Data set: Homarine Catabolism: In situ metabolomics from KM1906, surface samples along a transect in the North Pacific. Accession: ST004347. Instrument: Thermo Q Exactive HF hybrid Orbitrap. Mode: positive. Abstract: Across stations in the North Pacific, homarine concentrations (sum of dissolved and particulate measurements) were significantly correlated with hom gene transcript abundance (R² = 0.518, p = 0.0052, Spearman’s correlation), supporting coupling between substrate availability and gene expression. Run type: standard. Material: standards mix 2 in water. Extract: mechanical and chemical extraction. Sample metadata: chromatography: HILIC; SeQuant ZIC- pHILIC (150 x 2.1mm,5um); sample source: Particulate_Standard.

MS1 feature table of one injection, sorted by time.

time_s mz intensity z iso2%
442 89.108 1.2e5 - -
442 182.165 5.7e4 - -
442 164.971 3.1e4 - -
442 115.076 3.0e4 - -
442 154.086 2.5e4 - -
442 61.048 2.5e4 - -
442 82.066 2.4e4 - -
442 104.107 2.3e4 - -
443 300.127 1.5e5 - -
443 474.894 4.1e4 - -
443 464.374 4.1e4 - -
443 178.123 4.1e4 - -
443 97.085 3.6e4 - -
443 443.150 3.5e4 - -
443 126.075 3.3e4 - -
443 82.053 3.3e4 - -
443 251.223 3.2e4 - -
443 284.295 3.0e4 - -
443 160.023 2.5e4 - -
444 296.123 1.1e5 - -
444 191.111 8.6e4 - -
444 172.097 4.8e4 - -
444 228.232 4.5e4 - -
444 227.201 3.0e4 - -
444 155.118 2.4e4 - -
445 126.055 6.9e4 - -
445 235.913 4.6e4 - -
445 262.144 2.9e4 - -
445 382.218 2.8e4 - -
446 112.076 7.8e4 - -
446 126.895 6.0e4 - -
446 66.035 3.8e4 - -
446 83.086 2.1e4 - -
447 141.113 1.4e5 - -
447 108.045 4.8e4 - -
447 243.207 3.5e4 - -
447 418.008 3.4e4 - -
447 330.264 3.0e4 - -
447 211.169 3.0e4 - -
447 353.175 3.0e4 - -
447 155.107 2.8e4 - -
447 469.938 2.3e4 - -
447 124.002 2.2e4 - -
448 124.898 6.2e4 - -
448 229.199 4.4e4 - -
448 230.175 3.9e4 - -
448 520.355 3.1e4 - -
448 198.149 3.0e4 - -
448 264.160 2.3e4 - -
448 135.117 2.2e4 - -
450 337.330 2.5e4 - -
450 226.211 2.5e4 - -
450 437.346 2.4e4 - -
451 399.109 3.9e4 - -
451 273.127 2.7e4 - -
451 199.054 2.5e4 - -
451 73.065 2.5e4 - -
451 316.285 2.1e4 - -
452 89.035 2.8e4 - -
452 125.082 2.4e4 - -
452 313.176 2.8e4 - -
452 214.180 2.7e4 - -
452 208.935 2.3e4 - -
452 213.185 2.1e4 - -
453 111.081 2.5e4 - -
453 159.149 2.4e4 - -
453 187.126 2.3e4 - -
454 236.113 4.4e4 - -
454 128.107 3.6e4 - -
454 273.254 2.9e4 - -
454 234.134 2.8e4 - -
454 97.017 2.3e4 - -
455 170.027 3.9e4 - -
455 227.175 3.5e4 - -
455 148.112 2.7e4 - -
455 185.117 2.4e4 - -
455 141.983 2.3e4 - -
455 101.108 2.2e4 - -
456 382.877 2.7e4 - -
456 172.152 2.5e4 - -
456 183.102 2.2e4 - -
457 218.045 5.3e4 - -
457 85.029 3.4e4 - -
457 183.088 3.3e4 - -
457 159.031 2.6e4 - -
457 493.327 2.5e4 - -
457 193.134 2.5e4 - -
457 334.311 2.4e4 - -
458 112.062 1.5e5 - -
458 96.056 5.6e4 - -
458 107.061 4.2e4 - -
459 475.298 3.2e4 - -
459 126.075 2.6e4 - -
459 478.865 2.5e4 - -
460 400.888 7.7e4 - -
460 119.035 7.5e4 - -
460 357.188 7.0e4 - -
460 190.050 6.6e4 - -
460 294.952 3.3e4 - -
460 411.989 3.1e4 - -
460 256.166 2.2e4 - -
461 111.056 5.6e4 - -
461 278.903 4.4e4 - -
461 148.039 3.3e4 - -
461 373.062 3.3e4 - -
461 188.128 3.2e4 - -
461 355.368 3.0e4 - -
461 127.050 2.9e4 - -
461 322.910 2.6e4 - -
462 342.177 1.3e5 - -
462 330.141 9.5e4 - -
462 178.072 6.4e4 - -
462 250.129 5.8e4 - -
462 184.181 4.5e4 - -
462 112.087 3.8e4 - -
462 86.097 3.6e4 - -
462 538.171 3.1e4 - -
462 306.100 2.4e4 - -
462 313.052 7.2e4 - -
462 270.085 4.7e4 - -
462 105.034 3.4e4 - -
462 327.078 2.6e4 - -
463 110.035 9.6e4 - -
463 166.050 5.5e4 - -
463 328.145 4.5e4 - -
463 166.123 3.5e4 - -
463 77.039 3.4e4 - -
463 181.122 3.1e4 - -
464 271.093 7.2e4 - -
464 371.327 3.4e4 - -
464 106.053 2.8e4 - -
464 107.086 2.5e4 - -
464 89.060 2.4e4 - -
465 537.169 1.4e5 - -
465 97.040 1.1e5 - -
465 139.476 6.4e4 - -
465 159.028 5.7e4 - -
465 144.077 5.6e4 - -
465 60.058 5.4e4 - -
465 293.075 5.4e4 - -
465 204.053 5.3e4 - -
465 680.481 4.7e4 - -
465 175.119 3.9e4 - -
465 141.051 3.7e4 - -
465 245.194 3.7e4 - -
465 438.379 3.6e4 - -
465 258.206 3.3e4 - -
466 139.137 7.5e4 - -
466 323.217 5.4e4 - -
466 408.118 4.4e4 - -
466 143.154 4.4e4 - -
466 135.102 3.8e4 - -
466 84.081 2.8e4 - -
467 430.101 1.2e5 - -
467 241.999 4.8e4 - -
467 315.301 4.5e4 - -
467 187.144 3.9e4 - -
467 209.013 3.5e4 - -
467 452.082 3.0e4 - -
468 434.089 8.1e4 - -
468 189.113 5.3e4 - -
468 308.047 5.1e4 - -
468 561.156 4.8e4 - -
468 395.089 3.8e4 - -
468 139.171 3.7e4 - -
468 142.058 3.6e4 - -
468 109.076 3.1e4 - -
469 227.293 6.4e4 - -
469 279.090 5.0e4 - -
469 140.107 3.7e4 - -
469 273.127 3.5e4 - -
469 125.096 3.4e4 - -
470 185.096 1.3e5 - -
470 139.477 9.5e4 - -
470 138.625 9.4e4 - -
470 217.028 6.2e4 - -
470 213.093 3.9e4 - -
470 227.175 3.7e4 - -
470 244.118 3.6e4 - -
470 294.206 3.5e4 - -
470 225.028 3.0e4 - -
470 418.098 2.5e4 - -
471 105.045 6.3e4 - -
471 278.081 5.4e4 - -
471 209.154 3.9e4 - -
471 119.090 1.0e5 - -
471 323.032 9.7e4 - -
471 440.080 9.6e4 - -
471 373.108 9.1e4 - -
471 141.037 6.2e4 - -
471 419.316 5.2e4 - -
471 177.994 3.1e4 - -
472 138.055 1.2e5 - -
472 301.050 1.2e5 - -
472 512.138 6.6e4 - -
472 60.058 4.9e4 - -
472 345.014 4.6e4 - -
472 94.053 4.1e4 - -
472 502.158 3.6e4 - -
472 128.071 2.8e4 - -
473 181.064 7.6e4 - -
473 462.063 5.5e4 - -
473 143.154 5.3e4 - -
473 157.064 5.2e4 - -
473 250.051 5.1e4 - -
473 223.994 4.8e4 - -
473 97.992 2.5e4 - -
474 243.101 6.6e4 - -
474 579.111 5.0e4 - -
474 96.064 3.7e4 - -
474 351.125 2.6e4 - -
474 63.064 2.4e4 - -
475 97.040 1.2e5 - -
475 99.056 6.3e4 - -
475 164.015 6.0e4 - -
475 60.058 5.9e4 - -
475 142.123 5.3e4 - -
475 235.913 4.3e4 - -
475 122.037 4.1e4 - -
475 163.023 3.7e4 - -
475 130.123 3.7e4 - -
476 142.042 6.0e4 - -
476 227.053 5.5e4 - -
476 384.359 3.6e4 - -
476 416.178 3.4e4 - -
476 260.150 3.2e4 - -
476 270.149 2.3e4 - -
477 512.174 9.8e4 - -
477 88.051 4.0e4 - -
477 167.107 3.5e4 - -
477 229.199 3.5e4 - -
477 106.053 3.4e4 - -
477 175.119 2.9e4 - -
478 202.144 3.9e4 - -
478 170.118 3.6e4 - -
478 176.092 3.3e4 - -
479 75.100 1.3e5 - -
479 327.069 4.1e4 - -
479 188.128 3.7e4 - -
479 262.144 3.2e4 - -
479 105.069 2.9e4 - -
479 125.096 2.8e4 - -
480 113.048 5.5e4 - -
480 101.060 3.9e4 - -
480 230.175 3.2e4 - -
480 140.143 3.1e4 - -
480 258.206 2.6e4 - -
480 250.129 5.7e4 - -
480 86.097 3.9e4 - -
480 227.201 2.4e4 - -
481 350.145 1.2e5 - -
481 479.041 4.0e4 - -
481 318.155 2.8e4 - -
481 332.185 2.8e4 - -
481 239.128 2.4e4 - -
482 322.113 6.7e4 - -
482 170.079 6.0e4 - -
482 184.181 2.8e4 - -
482 371.327 2.7e4 - -
483 536.166 3.1e4 - -
483 198.149 2.9e4 - -
483 91.042 2.8e4 - -
483 425.266 2.6e4 - -
483 159.149 2.5e4 - -
483 206.140 2.5e4 - -
484 257.153 4.8e4 - -
484 104.037 2.4e4 - -
484 229.072 2.3e4 - -
484 131.090 2.2e4 - -
485 378.972 5.0e4 - -
485 366.176 3.6e4 - -
485 104.107 3.3e4 - -
485 83.086 2.8e4 - -
485 142.004 2.5e4 - -
485 186.953 2.2e4 - -
486 455.181 1.2e5 1 -
486 113.060 8.5e4 - -
486 199.169 5.9e4 - -
486 340.011 5.7e4 - -
486 383.123 5.3e4 - -
486 228.232 4.2e4 - -
486 284.295 3.0e4 - -
486 447.348 2.5e4 - -
486 222.962 2.4e4 - -
487 195.088 6.6e4 - -
487 320.171 5.0e4 - -
487 100.040 4.9e4 - -
487 121.966 3.8e4 - -
487 216.954 3.2e4 - -
487 97.065 2.9e4 - -
487 192.061 2.9e4 - -
487 140.126 2.7e4 - -
487 383.110 2.6e4 - -
488 348.067 7.2e4 - -
488 216.095 5.4e4 - -
488 235.100 4.3e4 - -
488 422.085 3.0e4 - -
488 391.182 2.7e4 - -
488 138.066 2.7e4 - -
488 196.081 2.6e4 - -
489 167.154 9.9e4 - -
489 74.024 9.3e4 - -
489 153.077 4.8e4 - -
489 127.050 3.7e4 - -
489 89.080 3.7e4 - -
489 398.078 2.8e4 - -
489 72.045 2.2e4 - -
490 172.116 1.2e5 - -
490 125.108 7.7e4 - -
490 494.074 6.3e4 - -
490 355.136 5.5e4 - -
490 178.123 3.7e4 - -
490 136.051 3.6e4 - -
490 111.743 3.2e4 - -
490 227.212 3.1e4 - -
490 108.081 2.7e4 - -
490 156.102 2.7e4 - -
490 84.081 1.2e5 - -
490 412.068 4.9e4 - -
490 539.132 4.5e4 - -
490 292.139 3.9e4 - -
490 179.065 3.4e4 - -
490 242.007 3.3e4 - -
490 324.217 3.2e4 - -
490 89.060 3.1e4 - -
490 369.187 2.9e4 - -
490 216.196 2.9e4 - -
491 444.067 6.3e4 - -
491 581.428 3.0e4 - -
491 112.360 2.9e4 - -
491 198.113 2.3e4 - -
492 94.040 1.5e5 - -
492 465.185 1.3e5 - -
492 245.090 1.1e5 - -
492 217.089 5.1e4 - -
492 510.164 4.9e4 - -
492 178.073 4.4e4 - -
492 233.915 4.0e4 - -
492 268.159 3.9e4 - -
492 226.074 3.6e4 - -
492 171.065 3.1e4 - -
492 148.039 2.4e4 - -
493 185.173 3.2e4 - -
493 175.054 3.1e4 - -
493 135.067 2.6e4 - -
493 226.211 2.4e4 - -
493 183.102 2.2e4 - -
494 282.049 1.1e5 - -
494 98.061 9.3e4 - -
494 422.070 7.9e4 - -
494 141.139 4.2e4 - -
494 475.298 3.7e4 - -
494 157.170 2.5e4 - -
495 187.080 1.0e5 - -
495 114.055 8.0e4 - -
495 288.057 7.9e4 - -
495 340.349 3.8e4 - -
495 171.138 3.7e4 - -
495 105.070 2.7e4 - -
495 295.187 2.4e4 - -
496 235.081 4.1e4 - -
496 144.102 3.5e4 - -
496 111.081 3.0e4 - -
496 103.039 3.0e4 - -
496 155.107 2.4e4 - -
497 397.148 4.3e4 - -
497 250.101 3.5e4 - -
497 227.212 3.1e4 - -
497 205.086 3.1e4 - -
497 140.126 2.5e4 - -
497 172.153 2.2e4 - -
498 227.183 4.0e4 - -
498 73.065 3.6e4 - -
498 109.029 3.3e4 - -
498 127.075 2.7e4 - -
498 180.079 2.2e4 - -
499 157.097 5.0e4 - -
499 477.163 5.0e4 - -
499 234.185 4.7e4 - -
499 199.181 4.3e4 - -
499 135.102 3.7e4 - -
499 294.952 3.3e4 - -
499 326.071 3.3e4 - -
499 77.039 3.3e4 - -
499 67.030 2.3e4 - -
500 337.169 9.2e4 - -
500 299.146 6.0e4 - -
500 233.112 6.0e4 - -
500 214.984 3.6e4 - -
500 224.101 3.0e4 - -
500 206.091 2.6e4 - -
500 221.084 2.6e4 - -
501 105.055 4.6e4 - -
501 219.048 4.1e4 - -
501 127.039 3.9e4 - -
501 228.105 3.2e4 - -
501 153.091 3.1e4 - -
501 89.060 2.5e4 - -
502 103.087 5.3e4 - -
502 227.295 4.7e4 - -
